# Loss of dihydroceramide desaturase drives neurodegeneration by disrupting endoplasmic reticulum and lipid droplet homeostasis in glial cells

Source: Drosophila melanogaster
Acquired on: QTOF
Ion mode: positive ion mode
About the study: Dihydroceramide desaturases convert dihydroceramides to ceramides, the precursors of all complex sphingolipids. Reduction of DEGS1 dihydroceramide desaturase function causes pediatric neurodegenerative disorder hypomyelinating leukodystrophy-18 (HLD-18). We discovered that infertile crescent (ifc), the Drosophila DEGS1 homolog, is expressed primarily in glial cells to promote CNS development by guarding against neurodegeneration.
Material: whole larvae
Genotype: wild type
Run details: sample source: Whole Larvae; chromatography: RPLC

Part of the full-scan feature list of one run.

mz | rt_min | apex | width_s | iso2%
1186.985 | 1.13 | 3.2e3 | 3 | -
1385.563 | 1.13 | 3.2e3 | 4 | -
1534.483 | 1.13 | 3.1e3 | 3 | -
1053.102 | 1.13 | 3.1e3 | 3 | -
1136.734 | 1.13 | 3.1e3 | 5 | -
1189.047 | 1.13 | 3.0e3 | 3 | -
1334.350 | 1.13 | 3.0e3 | 4 | -
1300.183 | 1.13 | 2.9e3 | 3 | -
1187.112 | 1.13 | 2.9e3 | 2 | -
1245.315 | 1.13 | 2.9e3 | 3 | -
1324.451 | 1.13 | 2.7e3 | 4 | -
1328.505 | 1.13 | 1.1e4 | 8 | -
1382.223 | 1.13 | 9.0e3 | 8 | -
1328.850 | 1.13 | 6.9e3 | 6 | -
1183.988 | 1.13 | 6.5e3 | 6 | -
1185.193 | 1.13 | 5.7e3 | 5 | -
1185.619 | 1.13 | 5.2e3 | 6 | -
1331.854 | 1.13 | 4.8e3 | 5 | -
1184.891 | 1.13 | 4.5e3 | 5 | -
961.255 | 1.13 | 4.4e3 | 5 | -
1018.327 | 1.13 | 3.5e3 | 10 | -
1136.589 | 1.13 | 3.4e3 | 7 | -
1332.352 | 1.13 | 3.3e3 | 6 | -
1385.394 | 1.13 | 3.3e3 | 6 | -
1058.956 | 1.13 | 3.2e3 | 2 | -
1114.733 | 1.13 | 3.2e3 | 3 | -
1384.722 | 1.13 | 3.2e3 | 3 | -
1245.075 | 1.13 | 3.1e3 | 6 | -
1353.700 | 1.13 | 3.1e3 | 4 | -
1325.532 | 1.13 | 3.0e3 | 3 | -
1534.320 | 1.13 | 2.9e3 | 5 | -
1390.717 | 1.13 | 2.9e3 | 3 | -
1136.881 | 1.13 | 2.5e3 | 5 | -
1182.618 | 1.14 | 1.1e4 | 7 | 69
1098.290 | 1.14 | 9.5e3 | 6 | 32
1184.114 | 1.14 | 8.9e3 | 7 | -
1183.331 | 1.14 | 8.1e3 | 7 | -
1281.338 | 1.14 | 8.0e3 | 6 | -
1182.475 | 1.14 | 7.8e3 | 6 | -
1242.183 | 1.14 | 6.6e3 | 11 | -
1329.032 | 1.14 | 6.6e3 | 5 | -
1325.689 | 1.14 | 6.0e3 | 8 | -
1117.859 | 1.14 | 5.5e3 | 11 | -
1241.991 | 1.14 | 5.4e3 | 8 | -
1183.862 | 1.14 | 4.6e3 | 7 | -
1114.585 | 1.14 | 4.6e3 | 6 | -
1242.617 | 1.14 | 4.3e3 | 14 | -
1096.287 | 1.14 | 4.2e3 | 5 | -
1106.838 | 1.14 | 3.9e3 | 5 | -
1299.681 | 1.14 | 3.7e3 | 4 | -
1285.659 | 1.14 | 3.6e3 | 6 | -
1208.796 | 1.14 | 3.6e3 | 5 | -
1106.947 | 1.14 | 3.4e3 | 4 | -
961.129 | 1.14 | 3.0e3 | 5 | -
1245.992 | 1.14 | 2.6e3 | 3 | -
1098.720 | 1.15 | 9.3e3 | 6 | -
1379.386 | 1.15 | 9.3e3 | 8 | -
1098.861 | 1.15 | 7.9e3 | 6 | -
1242.396 | 1.15 | 7.6e3 | 9 | -
1098.147 | 1.15 | 7.2e3 | 6 | -
1325.850 | 1.15 | 6.0e3 | 6 | -
1185.050 | 1.15 | 6.0e3 | 6 | -
1107.898 | 1.15 | 5.4e3 | 2 | -
296.258 | 1.15 | 5.1e3 | 19 | -
1108.079 | 1.15 | 4.8e3 | 8 | -
1175.564 | 1.15 | 4.3e3 | 5 | -
1529.969 | 1.15 | 4.1e3 | 7 | -
1241.598 | 1.15 | 4.0e3 | 8 | -
1175.816 | 1.15 | 4.0e3 | 4 | -
961.380 | 1.15 | 4.0e3 | 7 | -
1382.055 | 1.15 | 3.9e3 | 9 | -
1095.717 | 1.15 | 3.7e3 | 4 | -
1181.065 | 1.15 | 3.3e3 | 3 | -
1096.431 | 1.15 | 3.2e3 | 4 | -
958.999 | 1.15 | 3.2e3 | 2 | -
1267.759 | 1.15 | 3.1e3 | 8 | -
1101.156 | 1.15 | 3.1e3 | 8 | -
1187.451 | 1.15 | 3.0e3 | 3 | -
1258.180 | 1.15 | 2.8e3 | 11 | -
1176.071 | 1.15 | 2.8e3 | 4 | -
1244.833 | 1.15 | 2.6e3 | 5 | -
1098.576 | 1.16 | 1.0e4 | 6 | -
1281.171 | 1.16 | 7.7e3 | 7 | -
1219.773 | 1.16 | 7.1e3 | 5 | -
1099.004 | 1.16 | 6.4e3 | 6 | -
1096.001 | 1.16 | 5.7e3 | 6 | -
1257.750 | 1.16 | 5.3e3 | 13 | -
1096.145 | 1.16 | 5.3e3 | 6 | -
1095.858 | 1.16 | 5.3e3 | 5 | -
1379.218 | 1.16 | 4.6e3 | 8 | -
1009.647 | 1.16 | 3.9e3 | 3 | -
1098.004 | 1.16 | 3.7e3 | 6 | -
1034.831 | 1.16 | 3.4e3 | 6 | -
1224.167 | 1.16 | 3.1e3 | 5 | -
959.127 | 1.16 | 2.8e3 | 3 | -
1284.498 | 1.16 | 2.8e3 | 3 | -
1591.689 | 1.16 | 2.3e3 | 3 | -
1219.371 | 1.17 | 9.5e3 | 6 | -
1512.717 | 1.17 | 9.3e3 | 8 | -
1219.170 | 1.17 | 8.2e3 | 6 | -
1008.983 | 1.17 | 6.7e3 | 5 | -
1580.446 | 1.17 | 5.2e3 | 6 | -
1008.815 | 1.17 | 5.1e3 | 7 | -
1261.165 | 1.17 | 4.9e3 | 7 | -
1278.847 | 1.17 | 4.7e3 | 7 | -
1281.003 | 1.17 | 4.4e3 | 6 | -
1264.176 | 1.17 | 4.3e3 | 12 | -
1278.335 | 1.17 | 4.2e3 | 4 | -
1035.009 | 1.17 | 3.9e3 | 8 | -
1274.544 | 1.17 | 3.9e3 | 6 | -
1274.744 | 1.17 | 3.8e3 | 6 | -
1386.806 | 1.17 | 3.6e3 | 4 | -
1101.021 | 1.17 | 3.4e3 | 8 | -
1223.366 | 1.17 | 3.4e3 | 5 | -
1285.834 | 1.17 | 3.1e3 | 4 | -
1012.485 | 1.17 | 2.9e3 | 5 | -
959.253 | 1.17 | 2.8e3 | 5 | -
1035.502 | 1.17 | 2.7e3 | 10 | -
1279.338 | 1.17 | 2.6e3 | 4 | -
1284.169 | 1.17 | 2.5e3 | 4 | -
1214.575 | 1.18 | 1.0e4 | 6 | -
1219.572 | 1.18 | 9.2e3 | 6 | -
1209.976 | 1.18 | 6.3e3 | 7 | -
1268.167 | 1.18 | 6.2e3 | 5 | 57
1218.970 | 1.18 | 5.0e3 | 6 | -
1241.801 | 1.18 | 5.0e3 | 6 | -
1267.965 | 1.18 | 4.9e3 | 6 | 81
1261.752 | 1.18 | 4.6e3 | 7 | -
1214.377 | 1.18 | 4.6e3 | 6 | -
1529.208 | 1.18 | 4.5e3 | 5 | -
1282.331 | 1.18 | 4.5e3 | 6 | -
1261.557 | 1.18 | 4.3e3 | 6 | -
1527.963 | 1.18 | 4.2e3 | 5 | -
1278.489 | 1.18 | 3.9e3 | 5 | -
961.506 | 1.18 | 3.8e3 | 6 | -
1012.649 | 1.18 | 3.5e3 | 4 | -
1528.466 | 1.18 | 3.4e3 | 4 | -
1576.439 | 1.18 | 3.4e3 | 4 | -
1279.143 | 1.18 | 3.3e3 | 4 | -
1278.938 | 1.18 | 3.3e3 | 5 | -
1278.733 | 1.18 | 3.3e3 | 5 | -
1273.350 | 1.18 | 3.1e3 | 4 | -
280.264 | 1.18 | 3.1e3 | 18 | -
1527.716 | 1.18 | 3.1e3 | 3 | -
1274.148 | 1.18 | 2.9e3 | 5 | -
1269.754 | 1.18 | 2.9e3 | 6 | -
1589.212 | 1.18 | 2.8e3 | 5 | -
1218.170 | 1.18 | 2.6e3 | 3 | -
931.964 | 1.18 | 2.6e3 | 8 | -
1576.193 | 1.18 | 2.5e3 | 4 | -
1587.435 | 1.18 | 2.4e3 | 3 | -
1264.758 | 1.18 | 1.0e4 | 7 | -
1264.961 | 1.18 | 8.0e3 | 6 | -
1264.573 | 1.18 | 7.9e3 | 4 | -
1516.724 | 1.18 | 7.2e3 | 7 | -
1521.231 | 1.18 | 6.5e3 | 6 | -
1265.165 | 1.18 | 6.4e3 | 6 | -
1512.467 | 1.18 | 5.9e3 | 7 | -
1584.703 | 1.18 | 5.9e3 | 6 | -
1261.352 | 1.18 | 5.8e3 | 7 | -
1265.360 | 1.18 | 5.7e3 | 6 | -
1268.365 | 1.18 | 5.5e3 | 6 | 60
1513.721 | 1.18 | 5.4e3 | 6 | -
1265.559 | 1.18 | 5.2e3 | 6 | -
1223.568 | 1.18 | 5.2e3 | 5 | -
1009.318 | 1.18 | 5.0e3 | 6 | -
1223.768 | 1.18 | 4.8e3 | 5 | -
1268.569 | 1.18 | 4.3e3 | 5 | -
1580.197 | 1.18 | 4.1e3 | 4 | -
1584.455 | 1.18 | 3.8e3 | 5 | -
1520.980 | 1.18 | 3.8e3 | 6 | -
1065.381 | 1.18 | 3.8e3 | 7 | -
1214.184 | 1.18 | 3.2e3 | 5 | -
1588.963 | 1.18 | 3.0e3 | 3 | -
1257.318 | 1.18 | 2.9e3 | 11 | -
1065.213 | 1.18 | 2.7e3 | 3 | -
1273.952 | 1.18 | 2.6e3 | 4 | -
1262.640 | 1.18 | 2.6e3 | 5 | -
1283.840 | 1.18 | 2.5e3 | 3 | -
1566.937 | 1.19 | 6.6e3 | 5 | -
1223.968 | 1.19 | 4.7e3 | 6 | -
1258.037 | 1.19 | 4.4e3 | 13 | -
1260.940 | 1.19 | 4.0e3 | 4 | -
1210.039 | 1.19 | 3.3e3 | 7 | -
1571.193 | 1.19 | 2.6e3 | 3 | -
1524.967 | 1.19 | 2.5e3 | 5 | -
1582.028 | 1.19 | 2.5e3 | 3 | -
1576.940 | 1.19 | 2.4e3 | 3 | -
528.899 | 1.19 | 2.4e3 | 4 | -
1273.751 | 1.19 | 2.3e3 | 3 | -
1257.451 | 1.20 | 7.6e3 | 9 | -
1566.687 | 1.20 | 4.4e3 | 4 | -
1257.872 | 1.20 | 4.4e3 | 3 | -
1063.044 | 1.20 | 4.1e3 | 5 | -
1275.650 | 1.20 | 3.2e3 | 5 | -
1274.849 | 1.20 | 3.2e3 | 5 | -
1256.042 | 1.20 | 2.7e3 | 5 | -
945.774 | 1.20 | 2.1e3 | 4 | -
1257.234 | 1.21 | 6.2e3 | 5 | -
1275.049 | 1.21 | 4.6e3 | 5 | -
1062.712 | 1.21 | 4.6e3 | 6 | -
1275.251 | 1.21 | 4.6e3 | 4 | -
980.237 | 1.21 | 4.4e3 | 6 | -
1261.613 | 1.21 | 4.2e3 | 6 | -
1047.370 | 1.21 | 3.9e3 | 5 | -
1256.640 | 1.21 | 3.3e3 | 6 | -
1256.440 | 1.21 | 3.2e3 | 6 | -
1046.869 | 1.21 | 3.1e3 | 5 | -
1256.243 | 1.21 | 3.0e3 | 6 | -
1516.473 | 1.21 | 2.9e3 | 5 | -
1576.784 | 1.21 | 2.6e3 | 3 | -
1571.945 | 1.21 | 2.5e3 | 3 | -
1582.282 | 1.21 | 2.2e3 | 2 | -
1571.043 | 1.21 | 2.2e3 | 4 | -
84.960 | 1.21 | 2.1e3 | 5 | -
594.844 | 1.21 | 1.9e3 | 2 | -
1043.865 | 1.22 | 8.2e3 | 5 | -
1252.437 | 1.22 | 6.9e3 | 6 | -
1257.616 | 1.22 | 6.7e3 | 12 | -
1257.036 | 1.22 | 5.3e3 | 6 | -
1261.029 | 1.22 | 4.8e3 | 9 | -
1062.544 | 1.22 | 4.4e3 | 6 | -
1047.037 | 1.22 | 4.2e3 | 6 | -
1261.827 | 1.22 | 4.0e3 | 5 | -
1275.452 | 1.22 | 4.0e3 | 4 | -
1075.498 | 1.22 | 3.3e3 | 7 | -
1571.445 | 1.22 | 3.2e3 | 4 | -
1242.732 | 1.22 | 2.7e3 | 5 | -
980.737 | 1.22 | 2.3e3 | 4 | -
1158.433 | 1.22 | 2.2e3 | 4 | -
1575.546 | 1.22 | 2.0e3 | 3 | -
1571.288 | 1.22 | 1.9e3 | 2 | -
403.233 | 1.23 | 4.2e3 | 16 | -
1256.836 | 1.23 | 3.9e3 | 5 | -
1074.825 | 1.23 | 2.9e3 | 4 | -
1512.214 | 1.23 | 2.5e3 | 7 | -
1211.294 | 1.23 | 2.4e3 | 5 | -
1255.836 | 1.23 | 2.4e3 | 3 | -
104.134 | 1.23 | 2.9e3 | 9 | -
1265.028 | 1.23 | 2.8e3 | 4 | -
1191.062 | 1.23 | 2.5e3 | 3 | -
1075.830 | 1.23 | 2.1e3 | 4 | -
979.980 | 1.24 | 4.1e3 | 6 | -
1258.326 | 1.24 | 2.3e3 | 5 | -
1439.444 | 1.24 | 2.2e3 | 2 | -
1179.570 | 1.24 | 2.1e3 | 3 | -
1549.576 | 1.24 | 2.1e3 | 4 | -
1259.633 | 1.24 | 1.8e3 | 3 | -
1267.613 | 1.24 | 1.8e3 | 2 | -
1033.721 | 1.24 | 1.8e3 | 5 | -
1017.967 | 1.25 | 2.3e3 | 4 | -
608.616 | 1.26 | 8.0e3 | 6 | -
784.052 | 1.26 | 7.0e3 | 3 | -
806.035 | 1.26 | 4.2e3 | 2 | -
841.907 | 1.26 | 3.4e3 | 4 | -
1032.947 | 1.26 | 3.1e3 | 3 | -
868.921 | 1.26 | 3.0e3 | 4 | -
1161.808 | 1.26 | 2.5e3 | 4 | -
1354.227 | 1.26 | 2.3e3 | 4 | -
1280.048 | 1.26 | 2.2e3 | 2 | -
724.374 | 1.26 | 2.1e3 | 5 | -
1083.386 | 1.26 | 2.1e3 | 3 | -
1165.557 | 1.26 | 1.7e3 | 3 | -
630.067 | 1.27 | 7.9e3 | 2 | -
1272.035 | 1.27 | 6.2e3 | 4 | -
1271.033 | 1.27 | 5.6e3 | 4 | -
1262.522 | 1.27 | 4.3e3 | 3 | -
630.366 | 1.27 | 4.2e3 | 5 | -
746.097 | 1.27 | 4.1e3 | 4 | -
1083.788 | 1.27 | 3.4e3 | 4 | -
1083.584 | 1.27 | 2.8e3 | 6 | -
1100.909 | 1.27 | 2.7e3 | 3 | -
849.939 | 1.27 | 2.5e3 | 3 | -
1083.988 | 1.27 | 2.5e3 | 5 | -
1467.042 | 1.27 | 2.4e3 | 7 | -
422.036 | 1.27 | 2.1e3 | 2 | -
1084.188 | 1.27 | 1.8e3 | 4 | -
1549.244 | 1.27 | 1.8e3 | 4 | -
855.881 | 1.27 | 1.8e3 | 3 | -
968.452 | 1.27 | 1.8e3 | 3 | -
935.475 | 1.27 | 1.6e3 | 2 | -
702.368 | 1.27 | 1.5e3 | 3 | -
186.076 | 1.28 | 1.1e4 | 3 | -
138.055 | 1.28 | 8.6e3 | 3 | -
144.065 | 1.28 | 6.7e3 | 3 | -
405.010 | 1.28 | 6.4e3 | 3 | -
744.082 | 1.28 | 3.9e3 | 4 | -
1100.538 | 1.28 | 3.7e3 | 9 | -
1272.539 | 1.28 | 3.4e3 | 4 | -
126.055 | 1.28 | 3.3e3 | 2 | -
798.367 | 1.28 | 3.0e3 | 5 | -
630.823 | 1.28 | 2.6e3 | 4 | -
168.065 | 1.28 | 2.5e3 | 2 | -
1164.805 | 1.28 | 2.4e3 | 4 | -
96.044 | 1.28 | 2.4e3 | 2 | -
584.089 | 1.28 | 2.3e3 | 2 | -
1549.411 | 1.28 | 2.2e3 | 4 | -
768.536 | 1.28 | 5.5e3 | 3 | -
1257.892 | 1.28 | 5.4e3 | 12 | -
609.287 | 1.28 | 5.0e3 | 5 | -
613.159 | 1.28 | 3.7e3 | 3 | -
1271.193 | 1.28 | 3.5e3 | 2 | -
840.079 | 1.28 | 3.4e3 | 2 | -
741.422 | 1.28 | 2.7e3 | 2 | -
1354.479 | 1.28 | 2.6e3 | 4 | -
613.323 | 1.28 | 2.4e3 | 4 | -
645.843 | 1.28 | 2.3e3 | 3 | -
810.131 | 1.28 | 2.3e3 | 2 | -
1324.062 | 1.28 | 2.2e3 | 2 | -
626.345 | 1.28 | 2.0e3 | 2 | -
1467.543 | 1.28 | 2.0e3 | 3 | -
1354.728 | 1.28 | 2.0e3 | 4 | -
1327.643 | 1.28 | 1.8e3 | 2 | -
786.164 | 1.29 | 6.4e3 | 4 | -
688.155 | 1.29 | 3.6e3 | 3 | -
235.653 | 1.29 | 2.8e3 | 3 | -
869.425 | 1.29 | 2.8e3 | 5 | -
889.902 | 1.29 | 2.7e3 | 3 | -
878.469 | 1.29 | 2.7e3 | 3 | -
252.073 | 1.29 | 2.6e3 | 2 | -
1467.375 | 1.29 | 2.2e3 | 4 | -
1101.033 | 1.29 | 1.7e3 | 3 | -
671.364 | 1.29 | 1.6e3 | 2 | -
243.183 | 1.30 | 1.0e4 | 4 | -
438.012 | 1.30 | 5.6e3 | 3 | -
925.155 | 1.30 | 5.4e3 | 3 | -
642.392 | 1.30 | 5.1e3 | 4 | -
660.327 | 1.30 | 4.1e3 | 3 | -
1130.169 | 1.30 | 3.8e3 | 2 | -
403.242 | 1.30 | 3.5e3 | 3 | -
279.687 | 1.30 | 3.4e3 | 3 | -
771.370 | 1.30 | 2.7e3 | 2 | -
573.295 | 1.30 | 2.6e3 | 2 | -
457.273 | 1.30 | 2.2e3 | 4 | -
1194.692 | 1.30 | 2.1e3 | 2 | -
550.304 | 1.30 | 2.0e3 | 4 | -
639.341 | 1.30 | 1.5e3 | 2 | -
427.096 | 1.31 | 1.0e4 | 3 | -
188.117 | 1.31 | 4.5e3 | 4 | -
355.234 | 1.31 | 4.1e3 | 3 | -
1195.066 | 1.31 | 3.9e3 | 2 | -
428.213 | 1.31 | 3.8e3 | 3 | -
1194.941 | 1.31 | 3.4e3 | 2 | -
321.701 | 1.31 | 3.4e3 | 2 | -
447.068 | 1.31 | 3.3e3 | 3 | -
675.332 | 1.31 | 3.0e3 | 2 | -
1194.817 | 1.31 | 2.7e3 | 2 | -
185.128 | 1.31 | 2.2e3 | 3 | -
689.077 | 1.31 | 2.1e3 | 2 | -
588.334 | 1.31 | 2.1e3 | 2 | -
423.090 | 1.31 | 1.7e3 | 2 | -
203.010 | 1.32 | 1.0e4 | 3 | -
276.120 | 1.32 | 1.0e4 | 2 | -
364.066 | 1.32 | 9.2e3 | 3 | -
784.127 | 1.32 | 8.6e3 | 2 | -
596.114 | 1.32 | 8.4e3 | 2 | -
91.054 | 1.32 | 8.1e3 | 3 | -
273.145 | 1.32 | 8.0e3 | 3 | -
137.046 | 1.32 | 7.5e3 | 2 | -
286.212 | 1.32 | 7.2e3 | 3 | -
288.228 | 1.32 | 7.1e3 | 4 | -
319.161 | 1.32 | 7.0e3 | 3 | -
928.268 | 1.32 | 6.6e3 | 2 | -
277.141 | 1.32 | 6.2e3 | 2 | -
227.011 | 1.32 | 6.2e3 | 3 | -
424.195 | 1.32 | 5.5e3 | 2 | -
260.054 | 1.32 | 5.4e3 | 3 | -
1254.548 | 1.32 | 4.9e3 | 2 | -
117.058 | 1.32 | 4.6e3 | 2 | -
119.035 | 1.32 | 4.4e3 | 3 | -
1132.540 | 1.32 | 4.3e3 | 4 | -
198.032 | 1.32 | 4.3e3 | 2 | -
137.062 | 1.32 | 4.2e3 | 2 | -
112.051 | 1.32 | 4.1e3 | 3 | -
610.095 | 1.32 | 4.0e3 | 4 | -
489.245 | 1.32 | 4.0e3 | 2 | -
119.047 | 1.32 | 3.8e3 | 2 | -
279.075 | 1.32 | 3.8e3 | 2 | -
631.313 | 1.32 | 3.2e3 | 2 | -
170.165 | 1.32 | 3.2e3 | 5 | -
501.165 | 1.32 | 3.0e3 | 2 | -
460.253 | 1.32 | 2.9e3 | 2 | -
97.028 | 1.32 | 2.8e3 | 5 | -
684.256 | 1.32 | 2.8e3 | 3 | -
152.057 | 1.32 | 2.8e3 | 2 | -
318.203 | 1.32 | 2.4e3 | 3 | -
81.034 | 1.32 | 2.3e3 | 2 | -
470.297 | 1.32 | 2.1e3 | 3 | -
274.211 | 1.32 | 2.0e3 | 3 | -
303.200 | 1.32 | 2.0e3 | 3 | -
109.028 | 1.33 | 9.7e3 | 3 | -
522.203 | 1.33 | 9.3e3 | 2 | -
206.153 | 1.33 | 9.2e3 | 2 | -
173.021 | 1.33 | 8.3e3 | 3 | -
279.156 | 1.33 | 7.9e3 | 3 | -
261.037 | 1.33 | 7.5e3 | 3 | -
304.163 | 1.33 | 6.7e3 | 3 | -
233.150 | 1.33 | 6.5e3 | 3 | -
351.177 | 1.33 | 5.4e3 | 2 | -
766.217 | 1.33 | 5.2e3 | 2 | -
